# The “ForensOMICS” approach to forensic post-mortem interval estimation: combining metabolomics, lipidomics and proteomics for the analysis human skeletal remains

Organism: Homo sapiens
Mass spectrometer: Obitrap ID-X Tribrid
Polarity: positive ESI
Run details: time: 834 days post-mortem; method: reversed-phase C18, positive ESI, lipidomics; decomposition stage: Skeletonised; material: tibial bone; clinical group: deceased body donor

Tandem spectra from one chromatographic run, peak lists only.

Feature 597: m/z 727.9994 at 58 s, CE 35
89.0602 100
119.9293 34
175.0325 38
242.8221 40
322.1514 31
364.1850 39

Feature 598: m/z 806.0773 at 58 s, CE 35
89.0595 76
93.9063 30
98.0587 31
114.1404 46
133.0858 100
167.1542 53
289.6927 64
381.0994 75

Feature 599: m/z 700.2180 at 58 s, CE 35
84.0921 24
89.0601 100
113.0539 26
119.9510 22
121.8462 24
133.0866 54
135.0750 24
161.8321 29
200.1143 25
205.0833 26
259.2004 29
420.7449 26
618.6415 25
631.8562 23
666.0651 25

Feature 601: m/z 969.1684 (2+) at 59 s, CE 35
173.4554 66
173.4650 100
190.3669 23
218.3876 23
229.0764 22
239.6824 23
250.7843 27
598.2292 29
1256.9208 32

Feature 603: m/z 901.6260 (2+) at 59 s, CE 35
145.8004 9
149.4750 8
167.3365 8
173.4613 100
178.3099 9
224.5511 12
241.6019 9
341.3711 10
603.5355 33
1091.4457 13
1289.2397 13

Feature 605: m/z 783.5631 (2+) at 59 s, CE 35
133.0853 11
134.4201 8
173.4571 100
173.4666 39
174.2509 10
239.5429 12
240.5833 11
348.4831 13
366.0505 13
573.0886 17
840.7979 15
1022.8570 17
1522.0533 21

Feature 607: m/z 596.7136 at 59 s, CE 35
89.0595 100
121.9720 35
129.0056 33
133.0863 38
279.2360 35
290.2867 41
312.7341 36
375.7363 40
389.8199 35
420.9199 36
521.7391 38

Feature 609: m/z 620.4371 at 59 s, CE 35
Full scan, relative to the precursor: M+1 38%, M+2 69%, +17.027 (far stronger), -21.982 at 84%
89.0595 44
133.0858 35
165.0906 21
177.1122 14
192.9164 13
213.1603 12
233.1897 29
277.2161 34
330.8862 13
422.9843 16
603.4088 46
620.4402 100

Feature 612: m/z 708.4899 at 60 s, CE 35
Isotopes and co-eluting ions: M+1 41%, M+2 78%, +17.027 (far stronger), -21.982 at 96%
89.0600 28
227.2013 22
231.9394 16
233.1909 25
277.2172 20
383.1433 36
399.8242 18
439.2068 54
439.7628 15
495.2701 100
551.3336 47
607.3960 53
614.4836 19
663.4606 92
708.4988 97

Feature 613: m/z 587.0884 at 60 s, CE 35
89.0595 100
133.0855 79
201.9517 31
211.2141 32
402.9991 33
459.8098 34

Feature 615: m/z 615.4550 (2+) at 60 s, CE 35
112.0504 9
118.2314 8
133.0857 24
137.3440 9
158.2791 10
166.8375 11
173.4575 100
173.4668 30
174.3655 12
189.0716 13
223.7380 11
284.4404 12
317.9066 12
474.6378 17
591.0530 14
617.4584 27
1225.6562 14

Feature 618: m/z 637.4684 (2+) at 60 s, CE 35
116.1743 7
130.2766 7
133.0856 8
135.1333 7
145.6846 9
163.8662 9
167.5296 8
173.4579 100
173.4674 27
174.8774 9
189.0443 9
194.4066 8
198.0657 9
257.9530 10

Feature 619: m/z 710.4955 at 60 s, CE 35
87.0442 49
89.0599 100
133.0864 74
238.1155 43
306.0081 42
452.0658 38
460.0634 40
584.3828 35
617.5157 43

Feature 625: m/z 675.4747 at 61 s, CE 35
89.0595 100
285.9479 69
299.9741 76
366.2332 87
373.3351 72
590.2479 71
619.1132 65
629.8914 72

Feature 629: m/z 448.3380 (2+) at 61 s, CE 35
96.0539 7
104.5016 9
123.1770 9
127.5850 9
133.0861 16
153.2299 13
158.8878 10
164.9207 22
173.4573 100
173.4666 39
175.2244 12
320.2396 15
505.4170 14
528.3096 16
531.1047 15
796.6029 14

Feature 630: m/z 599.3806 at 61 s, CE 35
77.9381 28
89.0595 100
133.0858 56
226.0450 31
260.2502 30
266.2345 26
310.6776 34
372.2316 39
426.0670 31

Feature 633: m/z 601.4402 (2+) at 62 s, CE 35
127.4013 10
133.0857 51
134.0890 15
140.8156 9
160.9373 9
173.4568 100
173.4663 64
177.1118 19
212.2726 11
417.2604 18
476.4551 13
511.4771 14
585.4482 17
832.0491 15

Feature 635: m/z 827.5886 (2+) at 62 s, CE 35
149.0348 6
163.5913 6
173.4628 100
210.0344 7
229.9232 6
248.7003 8
260.8623 6
384.7427 7
422.8294 9
495.7077 9
699.1585 9
1484.3827 8

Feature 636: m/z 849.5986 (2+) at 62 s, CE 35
147.2453 6
169.0866 6
173.4622 100
184.8949 6
190.7089 5
193.1673 6
391.6200 6
433.0289 6
1086.4210 8

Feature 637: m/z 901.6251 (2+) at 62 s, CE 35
147.3409 13
147.3495 23
147.3599 51
147.3693 24
147.3787 20
147.3884 12
157.1595 12
167.6067 13
173.4580 100
173.4673 19
206.6398 15
240.0162 18
353.3998 18
388.2146 18
407.9556 17
425.2186 16
603.5331 46
1241.8691 20
1309.4928 21

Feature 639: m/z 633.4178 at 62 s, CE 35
81.9874 46
247.1123 46
272.1119 47
340.6944 42
633.4131 100

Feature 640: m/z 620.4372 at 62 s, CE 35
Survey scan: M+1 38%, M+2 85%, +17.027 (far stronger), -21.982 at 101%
89.0595 47
133.0858 42
177.1120 19
254.9767 13
277.2161 40
313.2877 16
603.4104 43
620.4418 100

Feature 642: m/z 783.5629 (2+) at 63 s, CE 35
140.1284 11
158.3647 11
159.7134 11
173.4569 100
173.4664 52
182.6543 12
183.7437 12
203.8384 11
223.8814 13
259.9650 13
363.4178 14

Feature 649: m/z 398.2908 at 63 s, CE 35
69.9863 58
85.1013 62
136.0666 61
171.0058 77
186.8145 76
205.9830 57
233.1210 65
300.8342 100

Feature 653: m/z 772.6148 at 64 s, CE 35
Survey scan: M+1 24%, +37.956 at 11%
85.9892 44
89.0596 100
93.9827 39
124.0826 54
128.9898 57
139.0613 56
141.1300 61
165.8087 56
177.1118 80
361.3285 79
390.9308 78
397.0958 88
399.2529 82
443.7607 89
469.5084 73
516.5691 74
547.3329 90
548.4658 79
743.3334 85

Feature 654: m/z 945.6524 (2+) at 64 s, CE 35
152.6210 6
173.4545 28
173.4640 100
228.0509 8
246.8893 9
246.9489 8
258.7200 8
263.4045 8
265.4618 8
265.4797 8
342.8350 8
346.2166 9
355.9481 9
355.9723 9
680.0291 9
736.7116 9
754.4240 9
1386.4445 11
1521.6383 8
1527.1237 12

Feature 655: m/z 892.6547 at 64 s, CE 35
110.1220 55
116.1154 60
174.1779 61
241.2164 84
487.5472 87
487.5883 100

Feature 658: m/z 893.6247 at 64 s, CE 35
97.9436 44
114.1431 54
123.8292 55
128.8479 61
136.0537 67
227.1514 77
258.0864 84
296.7767 83
359.0292 77
675.9553 88
679.5136 100

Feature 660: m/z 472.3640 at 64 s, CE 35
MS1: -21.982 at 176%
194.8644 58
202.8852 56
251.0664 47
257.2126 59
274.9960 51
310.7396 50
313.1232 52
313.1441 57
363.1395 54
395.6528 50
398.1530 61
472.3645 100

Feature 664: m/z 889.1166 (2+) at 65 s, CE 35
163.1354 11
165.9563 10
173.4562 100
173.4667 77
182.6432 15
203.6448 13
219.2188 14
244.3701 18
256.0157 12
264.5406 13
325.7660 13
579.7375 13
581.2164 13
778.3383 14
905.0179 15
1034.0819 14
1084.1300 14
1103.3547 13
1379.3768 16
1587.9895 16

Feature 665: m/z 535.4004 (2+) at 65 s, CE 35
102.0563 6
103.0600 7
105.0588 6
109.8630 7
109.9135 6
113.7318 6
116.9065 6
117.0908 7
117.2162 8
122.2547 7
124.1419 8
126.2402 8
127.3688 9
133.0857 60
134.0889 14
142.8016 8
149.1516 9
150.8731 8
173.4559 98
173.4656 100
177.1117 18
178.0978 10
199.1245 16
211.8212 11
217.6304 9
218.2033 10
221.1390 11
254.4422 9
265.1648 10
308.6161 10
313.3669 11
333.1038 10
406.7517 17
412.6351 12
857.0657 12
1022.7131 12

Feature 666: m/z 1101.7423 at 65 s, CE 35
103.9981 26
127.0598 29
152.8346 37
303.8560 46
435.6642 49
667.1714 45
739.6856 50
1022.2070 54
1101.7404 100

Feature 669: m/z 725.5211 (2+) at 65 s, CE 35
133.0857 21
152.0680 5
153.1089 6
160.3732 5
173.4608 100
177.1120 15
192.2283 6
240.1316 7
274.3620 8
489.2407 8
504.1714 8
550.0222 7
591.4006 8
859.3183 8
910.5001 9

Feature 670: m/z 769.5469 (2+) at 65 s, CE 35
133.0856 21
143.6794 7
166.3324 7
173.4605 100
177.1128 10
190.6636 6
204.5211 6
207.3124 7
219.4342 6
243.7042 7
253.3995 6
378.4308 9
475.1191 7
704.9225 8
769.5464 11
963.2761 7

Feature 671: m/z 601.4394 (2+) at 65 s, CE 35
112.7829 11
117.1217 11
118.1928 9
125.7820 10
126.7928 9
126.7986 13
129.2877 13
133.0855 33
134.0893 12
145.2782 11
150.2610 11
160.3322 12
173.4564 100
173.4660 80
173.9207 12
174.1900 12
174.7429 15
177.1117 21
178.3381 11
273.0166 17
304.1880 13
307.7219 13
342.9138 12
512.8646 14
622.0485 13
823.0648 15
1021.4700 15
1176.7229 15

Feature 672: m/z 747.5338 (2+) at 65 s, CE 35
130.6890 7
133.0859 7
134.2682 6
135.5907 5
142.8207 6
144.8745 5
152.5901 6
158.8202 6
163.0386 6
173.4607 100
177.1124 7
177.8755 8
219.5426 7
306.9974 7
321.1571 7
329.5018 8
433.1659 8
903.4681 8
1170.2485 8
1224.7925 9
1249.2762 9

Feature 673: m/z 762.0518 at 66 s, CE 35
89.0596 99
97.9569 30
117.8621 37
121.0646 31
125.1112 36
133.0859 100
146.0655 41
168.0102 38
212.2620 49
222.7464 50
287.9928 52
340.8781 50

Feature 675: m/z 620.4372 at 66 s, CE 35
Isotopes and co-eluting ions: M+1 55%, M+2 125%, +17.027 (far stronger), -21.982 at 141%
89.0596 26
133.0858 32
165.0910 13
203.8572 14
233.1895 17
277.2164 31
356.3347 13
491.2850 18
498.1147 13
503.2512 13
528.2139 16
552.1963 13
569.5247 15
603.4114 40
620.4418 100

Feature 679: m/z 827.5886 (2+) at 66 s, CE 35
147.3337 16
147.3428 19
147.3518 44
147.3623 46
147.3734 13
147.3828 16
153.4138 13
165.4613 17
169.3277 15
170.5296 14
173.4635 100
177.1118 13
194.0655 14
217.0557 13
226.4117 16
253.5507 15
274.4247 19
275.6882 16
324.5093 20
360.1191 17
971.3102 18
1084.6870 18
1098.3326 16
1122.2031 17
1254.3717 17
1332.9509 17
1496.6720 17

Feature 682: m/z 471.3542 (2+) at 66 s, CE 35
95.5729 12
96.9418 9
97.7207 8
113.0036 11
133.0858 19
172.5216 16
173.4552 53
173.4648 100
222.0093 16
225.9739 16
234.9059 17
392.7446 15
413.2249 23
742.3317 20
